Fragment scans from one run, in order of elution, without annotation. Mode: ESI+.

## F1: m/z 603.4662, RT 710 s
strong (>30%): 603.4676
medium (5-30%): 155.1444 299.2253 321.2063 409.3328 493.4305 494.4402 601.5313
weak (<5%): 265.2632 300.2294 410.3363 431.3142 515.4147

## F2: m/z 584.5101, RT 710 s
strong (>30%): 584.5106
weak (<5%): 282.2866 306.2819 308.2990 328.2632 329.2747 558.0286

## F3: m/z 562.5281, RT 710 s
strong (>30%): 282.2840 306.2829 307.2865 559.5225
medium (5-30%): 300.2933 310.3148 324.2938 560.5309
weak (<5%): 325.3013 559.4182

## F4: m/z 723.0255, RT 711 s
strong (>30%): 685.4490 686.4490
medium (5-30%): 283.2684 319.2297 495.2782 551.3318 552.3342 584.5068 607.4001 608.4152
weak (<5%): 577.4432 663.4639

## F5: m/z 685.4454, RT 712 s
strong (>30%): 681.9768 682.4797 685.4465
medium (5-30%): 682.9817 683.4720
weak (<5%): 563.4743 659.4689 681.4800

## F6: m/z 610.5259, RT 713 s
strong (>30%): 610.5261
weak (<5%): 283.2695 330.2766

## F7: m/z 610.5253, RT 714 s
strong (>30%): 610.5267
weak (<5%): 283.2637 308.2997 328.2659

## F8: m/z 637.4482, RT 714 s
strong (>30%): 637.4474
medium (5-30%): 283.2700 311.3014 379.2881 635.5336

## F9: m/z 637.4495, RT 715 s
strong (>30%): 635.5319 637.4495
medium (5-30%): 283.2677 311.3003 379.2916 634.4365

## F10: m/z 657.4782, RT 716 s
strong (>30%): 283.2677 589.4911 590.4894
medium (5-30%): 379.2895

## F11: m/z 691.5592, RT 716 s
strong (>30%): 691.5587
weak (<5%): 659.4651 689.5325

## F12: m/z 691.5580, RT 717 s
strong (>30%): 691.5578
weak (<5%): 635.5256 689.5427

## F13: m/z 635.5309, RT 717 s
strong (>30%): 635.5316
medium (5-30%): 283.2672 379.2862 380.2931
weak (<5%): 101.0725

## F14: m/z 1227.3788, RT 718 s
strong (>30%): 1227.3783
medium (5-30%): 309.2828
weak (<5%): 263.2407 265.2612 307.2695 308.2686 310.2872 1192.3579 1224.4011 1225.4020

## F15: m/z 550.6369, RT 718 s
strong (>30%): 550.6357
weak (<5%): 296.3318 298.3527

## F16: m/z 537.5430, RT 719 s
strong (>30%): 282.2834
medium (5-30%): 281.2999 283.2873 299.3088 300.3135
weak (<5%): 537.5428

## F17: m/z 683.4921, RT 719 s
strong (>30%): 615.5038 616.5085
medium (5-30%): 617.5122 681.4765 681.9779
weak (<5%): 616.4358

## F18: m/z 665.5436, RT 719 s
strong (>30%): 665.5402
medium (5-30%): 311.2971 495.2740 662.5538 663.5527
weak (<5%): 608.3984 663.4610

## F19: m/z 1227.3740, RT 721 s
strong (>30%): 1227.3763
medium (5-30%): 307.2640 309.2827
weak (<5%): 310.2871 353.3111 613.4374 1224.3871 1224.8906 1225.4028

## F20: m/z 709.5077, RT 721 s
strong (>30%): 641.5193 642.5225
medium (5-30%): 643.5227
weak (<5%): 90.9774 707.4991 707.9821

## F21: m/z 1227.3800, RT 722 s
strong (>30%): 1227.3734
medium (5-30%): 309.2829
weak (<5%): 307.2654 310.2844 311.2807 1224.4154 1224.8899 1225.3862

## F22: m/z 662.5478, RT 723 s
strong (>30%): 662.5498
weak (<5%): 125.0825 136.0646 311.2997 321.2449 377.2643 659.9689 660.5810

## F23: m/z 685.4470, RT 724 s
strong (>30%): 615.5040 616.5070 685.4429
medium (5-30%): 617.5092
weak (<5%): 90.9788

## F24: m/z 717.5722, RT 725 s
strong (>30%): 717.5735
weak (<5%): 714.5063 715.5573

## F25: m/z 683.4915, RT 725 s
strong (>30%): 615.5031 616.5058
medium (5-30%): 617.5078
weak (<5%): 90.9770 313.2766 337.2788 681.4610

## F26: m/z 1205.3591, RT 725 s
strong (>30%): 1205.3635
medium (5-30%): 309.2829
weak (<5%): 111.1171 135.1173 263.2393 265.2522 307.2678 308.2715 310.2866 1201.3467 1201.8680 1202.3754 1202.8878 1203.3827

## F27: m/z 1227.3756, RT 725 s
strong (>30%): 1227.3755
medium (5-30%): 307.2677 309.2847
weak (<5%): 265.2574 308.2722 310.2827 1224.4020 1224.8950 1225.3960

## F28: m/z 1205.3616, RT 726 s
strong (>30%): 1205.3600
medium (5-30%): 307.2655 309.2829
weak (<5%): 135.1198 263.2414 265.2569 308.2684 310.2848 311.2947 745.5078 1201.8572 1202.3688 1202.8843 1203.3885

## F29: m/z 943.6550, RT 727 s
strong (>30%): 943.6545
medium (5-30%): 309.2814
weak (<5%): 158.9639 265.2585 940.3022 941.7327 942.0200

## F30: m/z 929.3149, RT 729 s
strong (>30%): 929.3111
medium (5-30%): 309.2821 927.6536
weak (<5%): 283.2626 310.2870

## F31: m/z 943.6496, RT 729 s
strong (>30%): 943.6545
medium (5-30%): 309.2829 310.2861 641.5187
weak (<5%): 158.9634 940.6519 940.9739

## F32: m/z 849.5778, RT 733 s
strong (>30%): 849.5798
weak (<5%): 642.5197 847.5723 847.9039

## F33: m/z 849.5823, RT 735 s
strong (>30%): 849.5825
medium (5-30%): 847.9135
weak (<5%): 283.2761 311.3009 847.5740

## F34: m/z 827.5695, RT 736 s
strong (>30%): 827.5687
weak (<5%): 283.2658 312.2993 825.1079 825.6688 825.9115

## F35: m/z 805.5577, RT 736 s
strong (>30%): 805.5552
medium (5-30%): 523.3268
weak (<5%): 525.3444

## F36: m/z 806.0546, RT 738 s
strong (>30%): 806.0566
weak (<5%): 283.2661 311.2935 523.3286

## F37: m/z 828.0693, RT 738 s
strong (>30%): 828.0684
weak (<5%): 311.2930 692.5582

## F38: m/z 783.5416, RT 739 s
strong (>30%): 783.5413
weak (<5%): 283.2663 311.2964 717.5712 781.0126

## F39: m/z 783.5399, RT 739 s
strong (>30%): 783.5405
weak (<5%): 283.2689 311.2999

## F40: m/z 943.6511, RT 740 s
strong (>30%): 943.6548
medium (5-30%): 309.2871 310.2886 920.9701

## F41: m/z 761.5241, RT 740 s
strong (>30%): 761.5285
medium (5-30%): 101.0724 691.5552 692.5621
weak (<5%): 283.2658 311.2998 693.5628 759.0085

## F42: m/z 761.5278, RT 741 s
strong (>30%): 761.5274
medium (5-30%): 691.5557
weak (<5%): 101.0728 283.2642 311.2995 605.4841 692.5590 758.7513 758.9996

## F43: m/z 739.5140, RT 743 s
strong (>30%): 739.5157
medium (5-30%): 605.4869
weak (<5%): 283.2682 311.2956 603.4936 604.5012 606.4826 609.4886 737.5612

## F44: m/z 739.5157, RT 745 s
strong (>30%): 739.5146
weak (<5%): 283.2670 311.2974 605.4781 606.4877

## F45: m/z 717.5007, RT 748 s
strong (>30%): 717.4987
weak (<5%): 283.2653 311.2915

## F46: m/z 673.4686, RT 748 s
strong (>30%): 605.4802 606.4838
medium (5-30%): 327.2462 349.2328 495.4463 517.4253 607.4818 673.4755
weak (<5%): 355.2840 383.3211

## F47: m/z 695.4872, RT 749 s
strong (>30%): 695.4865
medium (5-30%): 631.4944
weak (<5%): 311.2974

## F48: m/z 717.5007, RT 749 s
strong (>30%): 717.5004
weak (<5%): 283.2686 311.2951 631.4982

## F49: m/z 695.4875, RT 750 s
strong (>30%): 695.4858
medium (5-30%): 631.4982
weak (<5%): 283.2631 311.2991 632.4915

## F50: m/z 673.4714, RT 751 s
strong (>30%): 673.4745
medium (5-30%): 605.4788

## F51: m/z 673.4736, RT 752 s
strong (>30%): 673.4734
weak (<5%): 283.2654 605.4897 606.4822

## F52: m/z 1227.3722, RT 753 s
strong (>30%): 1227.3705
medium (5-30%): 309.2817
weak (<5%): 263.2377 265.2557 307.2638 310.2823 1156.8389 1224.3763 1224.9028 1225.4021 1225.7998

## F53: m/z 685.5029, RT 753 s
strong (>30%): 617.5168 618.5214
medium (5-30%): 619.5213
weak (<5%): 90.9782 683.4930

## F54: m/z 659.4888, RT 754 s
strong (>30%): 591.5007 657.5092
medium (5-30%): 592.5036 593.5029
weak (<5%): 90.9787

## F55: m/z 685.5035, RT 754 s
strong (>30%): 617.5176 618.5239
medium (5-30%): 619.5242

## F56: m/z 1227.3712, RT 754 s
strong (>30%): 1227.3707
medium (5-30%): 309.2829
weak (<5%): 265.2555 307.2687 310.2872 1224.3862 1224.8801 1225.3864 1225.8616

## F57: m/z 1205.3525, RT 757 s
strong (>30%): 1205.3569
medium (5-30%): 309.2829
weak (<5%): 265.2570 307.2639 310.2847 1201.8232 1202.3724 1202.8816 1203.3629

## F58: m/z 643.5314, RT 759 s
strong (>30%): 643.5294
weak (<5%): 283.2659

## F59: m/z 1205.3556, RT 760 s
strong (>30%): 1205.3560
medium (5-30%): 309.2816
weak (<5%): 265.2541 307.2634 310.2901 1201.3462 1201.8594 1202.3669 1202.8879 1203.3577

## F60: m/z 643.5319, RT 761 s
strong (>30%): 643.5297
medium (5-30%): 283.2643

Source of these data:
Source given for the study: food metagenome
MS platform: maXis
Preparation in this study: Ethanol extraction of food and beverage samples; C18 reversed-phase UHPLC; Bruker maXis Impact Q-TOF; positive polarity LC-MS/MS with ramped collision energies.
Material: food and beverage
Method: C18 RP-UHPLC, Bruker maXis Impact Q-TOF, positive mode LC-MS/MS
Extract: ethanol
Dataset: Global Foodomics dataset 3500
Keywords: food
